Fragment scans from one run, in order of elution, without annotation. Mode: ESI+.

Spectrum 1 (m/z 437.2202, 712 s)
- DOMINANT (>50%): 437.2211
- MAJOR (20-50%): 163.0082; 327.2466
- MINOR (5-20%): 117.9971; 131.0936; 158.0713; 176.0542; 190.9353; 225.2055; 230.1670; 234.0590; 301.2328; 311.1677; 325.2362; 351.1988; 379.2392; 393.1900; 407.0439

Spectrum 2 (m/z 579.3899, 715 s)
- DOMINANT (>50%): 579.3887
- MINOR (5-20%): 135.0869; 140.0697; 184.9101; 207.0406; 235.0371; 301.0993; 327.2530; 328.2579; 343.2541; 373.2613; 417.1950; 422.1390; 496.3607; 499.7858; 505.3522; 577.4237; 577.4762

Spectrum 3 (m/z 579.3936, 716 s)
- DOMINANT (>50%): 579.3914
- MINOR (5-20%): 71.9866; 80.9535; 121.0062; 140.0569; 141.0893; 145.0029; 155.0459; 177.1025; 183.1160; 287.0302; 307.0820; 311.0382; 317.2431; 327.2486; 350.1718; 355.2944; 577.4382

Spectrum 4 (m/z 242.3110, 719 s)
- DOMINANT (>50%): 142.1743
- MAJOR (20-50%): 100.1228
- MINOR (5-20%): 52.0218; 77.0460; 84.9743; 94.0450; 95.0696; 101.1196; 118.0716; 129.1538; 143.1768; 150.9666; 158.9847; 170.0836; 193.8918; 223.1174; 228.9246; 240.1464

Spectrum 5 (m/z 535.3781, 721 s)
- DOMINANT (>50%): 535.3762
- MINOR (5-20%): 90.9886; 127.0535; 139.0226; 149.0031; 152.1354; 158.2049; 183.0858; 207.1480; 271.1507; 284.3195; 295.2159; 301.1755; 331.2261; 371.2208; 396.1123; 489.3035; 521.3148

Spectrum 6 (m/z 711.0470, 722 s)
- DOMINANT (>50%): 455.0183; 583.4681; 680.7816; 707.7891; 711.0459
- MAJOR (20-50%): 117.1006; 124.0973; 177.1308; 351.2624; 380.2816; 409.3139; 468.3716; 470.6802; 493.8523; 496.3881; 526.4109; 683.8973; 707.3290

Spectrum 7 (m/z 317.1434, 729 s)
- DOMINANT (>50%): 317.1436
- MAJOR (20-50%): 133.9398; 315.2054
- MINOR (5-20%): 95.0621; 95.0931; 111.0923; 112.9544; 116.9379; 125.0653; 135.9369; 143.0079; 151.1173; 158.9787; 165.1256; 178.9825; 209.1293; 269.2186; 278.1864

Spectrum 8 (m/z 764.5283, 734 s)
- DOMINANT (>50%): 764.5303
- MINOR (5-20%): 313.1979; 351.2306; 424.7728; 438.2909; 496.3355; 496.8286; 518.8173; 525.3569; 563.3611; 603.4202; 657.9697; 679.4545; 680.9451; 728.4974; 749.3938; 752.0573; 760.7614

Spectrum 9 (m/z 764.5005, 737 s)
- DOMINANT (>50%): 764.4960
- MINOR (5-20%): 137.0959; 186.1216; 216.1458; 304.2032; 337.1454; 367.1725; 416.6674; 438.7659; 439.2867; 469.9497; 526.3219; 553.3451; 612.4405; 621.5358; 623.3759; 728.4642; 762.2249

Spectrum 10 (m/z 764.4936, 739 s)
- DOMINANT (>50%): 764.4933
- MINOR (5-20%): 247.1479; 286.8394; 313.6906; 351.2005; 388.2387; 438.2671; 467.7854; 488.9581; 522.3226; 583.8703; 612.3889; 633.7375; 655.6221; 737.4681; 747.2176; 760.7612; 761.9943

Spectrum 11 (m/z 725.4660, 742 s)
- DOMINANT (>50%): 725.4620
- MAJOR (20-50%): 409.2531; 437.2820; 496.3062; 525.8329
- MINOR (5-20%): 146.0916; 186.1189; 313.1880; 416.2666; 425.9238; 496.8320; 554.8562; 583.8807; 590.8782; 657.5972; 701.3730; 721.8376; 722.4616

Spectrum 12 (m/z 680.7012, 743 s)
- DOMINANT (>50%): 496.3402; 680.7006
- MAJOR (20-50%): 136.0566; 162.9033; 187.1068; 380.7695; 405.0915; 409.2648; 467.8113; 468.3088; 514.5561; 640.4076; 673.6843; 677.6885; 677.9432; 678.1989; 678.4213; 679.0154

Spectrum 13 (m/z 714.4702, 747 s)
- DOMINANT (>50%): 714.4760
- MAJOR (20-50%): 102.0677; 158.1076; 164.0040; 247.8340; 327.2241; 351.2202; 389.2405; 408.2431; 460.3098; 467.3396; 699.4505; 711.2153; 711.4192; 712.4305; 712.6652; 712.8675
- MINOR (5-20%): 438.2849

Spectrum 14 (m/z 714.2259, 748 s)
- DOMINANT (>50%): 164.0078; 409.7652; 444.5321; 467.2999; 467.8089; 512.6810; 525.3491; 641.4211; 641.9218; 679.4525; 710.9770; 711.4205; 712.4210
- MAJOR (20-50%): 157.1084; 380.7507; 482.8096; 483.3251; 704.2524

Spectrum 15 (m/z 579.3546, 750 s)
- DOMINANT (>50%): 579.3547
- MAJOR (20-50%): 327.2286
- MINOR (5-20%): 162.9984; 175.0349; 217.2036; 226.0341; 301.1803; 301.2182; 315.1947; 331.1898; 351.2373; 370.1431; 374.2393; 471.2939; 493.2472; 535.2258; 540.2643; 566.7859

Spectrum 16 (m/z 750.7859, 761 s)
- DOMINANT (>50%): 750.7902
- MAJOR (20-50%): 748.0490
- MINOR (5-20%): 89.0783; 149.1064; 247.8504; 273.2024; 322.2197; 415.9480; 420.8202; 437.3198; 524.8699; 526.3906; 634.7570; 699.5388; 716.5192; 736.0193; 736.5049; 746.0634

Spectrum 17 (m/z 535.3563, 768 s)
- DOMINANT (>50%): 535.3573
- MINOR (5-20%): 158.9747; 167.0124; 178.9971; 192.1541; 233.0868; 235.0273; 271.1698; 301.2261; 329.0643; 329.3817; 336.2288; 355.2809; 365.8294; 380.2582; 392.1384; 533.2689; 533.3695

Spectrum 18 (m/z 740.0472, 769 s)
- DOMINANT (>50%): 725.5178; 740.0504
- MAJOR (20-50%): 117.0979; 133.0954; 206.1512; 274.2135; 351.2578; 419.3006; 467.3426; 496.3648; 525.9072; 526.4058; 583.9371; 699.7735; 714.1508; 721.2714; 724.9313; 736.5334

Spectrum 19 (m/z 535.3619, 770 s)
- DOMINANT (>50%): 535.3589
- MINOR (5-20%): 103.0194; 135.0151; 163.0060; 170.0763; 191.0455; 194.9922; 201.0487; 215.1040; 241.0979; 250.7525; 256.3205; 272.1369; 293.1934; 299.1188; 313.1811; 329.1262; 342.1571

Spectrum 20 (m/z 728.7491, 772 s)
- DOMINANT (>50%): 728.7503
- MAJOR (20-50%): 409.2748; 438.3004; 496.3414; 583.3981; 691.9985; 725.2262; 725.4979
- MINOR (5-20%): 87.0667; 247.8250; 413.2500; 489.3378; 532.0215; 532.3775; 550.8550; 551.3776; 571.3804; 720.0692

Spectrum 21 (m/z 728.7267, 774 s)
- DOMINANT (>50%): 728.7302
- MAJOR (20-50%): 303.2103; 554.8677; 691.2298
- MINOR (5-20%): 166.1014; 247.8260; 409.2545; 409.7674; 429.2783; 496.8181; 525.3539; 525.8572; 540.3333; 663.4280; 716.3530; 725.2199; 725.5132; 725.7178

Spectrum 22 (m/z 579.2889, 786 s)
- DOMINANT (>50%): 579.2863
- MINOR (5-20%): 74.0508; 101.0620; 160.9364; 175.8951; 183.0455; 232.9469; 248.0567; 273.0745; 275.0490; 327.1946; 328.1894; 341.1721; 362.0849; 373.1890; 442.1799; 576.3546; 577.1200

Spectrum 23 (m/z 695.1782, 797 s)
- DOMINANT (>50%): 692.1619; 692.4249; 695.1771
- MAJOR (20-50%): 199.0843; 291.9637; 338.8719; 380.2152; 439.2627; 496.2997; 496.7936; 532.3142; 555.8421; 612.8693; 641.3847; 642.7369; 655.6472; 681.9412; 692.6630

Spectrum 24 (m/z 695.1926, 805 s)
- DOMINANT (>50%): 695.1942
- MAJOR (20-50%): 148.9989; 267.1693; 273.1649; 409.2634; 415.2523; 424.4987; 497.3444; 516.3053; 543.8275; 554.3494; 554.8579; 680.9509; 691.9466; 692.1895; 692.4348; 692.8292; 693.2057

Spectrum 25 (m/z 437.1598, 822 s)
- DOMINANT (>50%): 437.1590
- MINOR (5-20%): 103.0070; 151.0636; 157.0690; 170.9844; 176.9923; 203.0061; 227.0399; 232.9952; 255.0439; 263.1208; 299.0186; 327.1955; 349.2162; 355.1552; 434.1885; 435.2205; 435.2955

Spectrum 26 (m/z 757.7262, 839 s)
- DOMINANT (>50%): 757.7296
- MAJOR (20-50%): 133.0797; 186.1144; 359.2044; 525.3374; 730.2637; 743.2046; 754.2100; 754.4776; 754.7004; 755.0104; 755.4123
- MINOR (5-20%): 157.1093; 228.8143; 338.8658; 721.2881; 743.8746; 755.8394

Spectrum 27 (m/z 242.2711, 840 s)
- DOMINANT (>50%): 142.1514; 242.2698
- MAJOR (20-50%): 100.1050; 184.1984; 186.2126
- MINOR (5-20%): 81.0305; 95.8929; 107.0794; 122.0597; 128.1362; 130.1514; 142.1185; 143.1557; 151.9789; 172.0809; 185.0816; 185.2009; 187.2128

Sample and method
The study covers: Staphylococcus aureus, Staphylococcus haemolyticus, Acinetobacter pittii, Pantoea conspicua
MS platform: maXis
Material: bacterial isolate extract
Method: C18 reversed phase, positive mode, maXis Impact
Extract: 50% methanol
Project: Metabolome vs Metagenome Project
Tags: Bacteria, ISS
